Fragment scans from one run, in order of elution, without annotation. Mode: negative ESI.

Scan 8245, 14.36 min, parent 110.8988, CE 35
51.5315 (72); 53.4501 (100); 55.4246 (78); 59.5381 (74); 71.4690 (71); 72.9365 (76); 96.7424 (71); 96.9717 (90); 103.7178 (82)

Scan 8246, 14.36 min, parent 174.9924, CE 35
59.0135 (100); 147.0416 (21); 147.9083 (19); 162.8443 (21)

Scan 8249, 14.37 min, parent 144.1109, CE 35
55.2432 (75); 59.5523 (68); 60.3330 (68); 61.9880 (100); 67.3462 (65); 68.3823 (62); 84.3842 (63); 110.4086 (68); 114.5443 (70); 144.1107 (75)

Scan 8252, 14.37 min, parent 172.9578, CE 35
51.3418 (44); 59.3143 (58); 59.6227 (42); 65.2252 (42); 71.2842 (50); 88.1256 (47); 88.8715 (48); 106.4610 (44); 154.9466 (100); 162.6100 (50)

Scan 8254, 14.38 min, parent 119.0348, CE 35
59.0135 (100)

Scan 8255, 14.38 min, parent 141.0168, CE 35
59.0135 (100)

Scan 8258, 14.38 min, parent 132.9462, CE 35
51.5682 (16); 52.0422 (16); 54.7926 (15); 57.4462 (14); 57.8245 (15); 59.0135 (100); 62.2534 (19); 71.5508 (15); 85.5263 (15); 89.8800 (16)

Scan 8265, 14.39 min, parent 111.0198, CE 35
50.9696 (87); 59.0663 (73); 94.0474 (100); 111.0193 (98)

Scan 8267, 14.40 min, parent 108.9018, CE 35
62.9153 (72); 64.8904 (76); 67.0296 (100)

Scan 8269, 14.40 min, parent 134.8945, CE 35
59.0134 (60); 99.9254 (43); 102.0204 (26); 103.1278 (24); 122.9900 (26); 134.8939 (100)

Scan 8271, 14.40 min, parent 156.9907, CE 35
59.0135 (100)

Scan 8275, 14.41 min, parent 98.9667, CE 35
59.0133 (49); 60.9926 (100); 63.4802 (28); 88.2199 (27); 90.5305 (26); 91.7526 (28); 96.6036 (30)

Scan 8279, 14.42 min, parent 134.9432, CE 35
58.0409 (48); 59.0134 (100); 83.9657 (52); 99.9252 (62); 109.0642 (47)

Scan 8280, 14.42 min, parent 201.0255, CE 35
59.0135 (100); 61.9202 (12); 102.0576 (14); 111.0808 (12); 136.0328 (12); 152.1467 (13); 168.9015 (13)

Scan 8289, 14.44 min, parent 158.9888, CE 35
59.0135 (100); 61.0176 (5)

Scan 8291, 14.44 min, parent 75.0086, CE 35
55.5964 (28); 58.8879 (33); 67.3058 (29); 68.5341 (34); 71.9902 (32); 75.0082 (100)

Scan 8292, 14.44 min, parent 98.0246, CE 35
50.0430 (67); 50.2301 (67); 55.1470 (71); 59.4619 (74); 81.2143 (66); 98.0243 (100)

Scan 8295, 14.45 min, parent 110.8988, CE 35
52.5540 (82); 53.3022 (81); 57.7287 (76); 68.1486 (77); 75.1548 (84); 104.3600 (82); 106.7539 (100)

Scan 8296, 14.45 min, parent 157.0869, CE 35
59.0135 (100)

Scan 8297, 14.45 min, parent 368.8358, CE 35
53.4968 (41); 91.2373 (39); 93.1020 (46); 107.3068 (42); 108.4766 (41); 122.7224 (39); 132.9459 (100); 152.4102 (46); 226.4368 (58); 350.2298 (44)

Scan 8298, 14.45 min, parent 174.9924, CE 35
50.9964 (12); 53.4932 (13); 59.0135 (100); 76.1828 (14); 89.6566 (13); 113.0721 (15); 135.3728 (13)

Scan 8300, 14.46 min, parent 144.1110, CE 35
61.9879 (97); 91.9217 (64); 99.0515 (56); 110.8981 (61); 128.8311 (71); 129.8910 (65); 144.1102 (100)

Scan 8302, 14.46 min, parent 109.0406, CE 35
66.0595 (99); 67.0026 (95); 90.9117 (96); 109.0404 (100)

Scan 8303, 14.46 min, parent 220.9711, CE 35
59.0133 (100); 150.0062 (40); 166.9837 (46); 183.0513 (35); 217.1013 (31)

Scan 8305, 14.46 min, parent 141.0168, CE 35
59.0135 (100)

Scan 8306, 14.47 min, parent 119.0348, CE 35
59.0136 (100)

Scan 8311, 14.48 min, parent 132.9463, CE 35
58.0535 (20); 59.0135 (100); 71.9126 (18); 93.9023 (19)

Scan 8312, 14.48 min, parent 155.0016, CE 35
59.0135 (100)

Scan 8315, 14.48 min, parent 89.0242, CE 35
51.6123 (37); 89.0239 (100)

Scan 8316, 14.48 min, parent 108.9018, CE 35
60.1921 (73); 60.6549 (90); 68.9327 (88); 78.7764 (83); 80.0320 (96); 82.6204 (91); 88.8188 (81); 95.1905 (100); 107.0595 (97)

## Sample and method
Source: Vibrio cholerae
MS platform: Thermo Fusion Orbitrap
Study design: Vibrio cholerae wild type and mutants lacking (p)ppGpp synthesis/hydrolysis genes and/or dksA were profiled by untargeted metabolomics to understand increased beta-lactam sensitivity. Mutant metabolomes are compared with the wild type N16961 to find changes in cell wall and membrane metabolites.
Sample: material: bacterial cells; genotype: wild type; strain: N16961 background; method: hilic neg
Project: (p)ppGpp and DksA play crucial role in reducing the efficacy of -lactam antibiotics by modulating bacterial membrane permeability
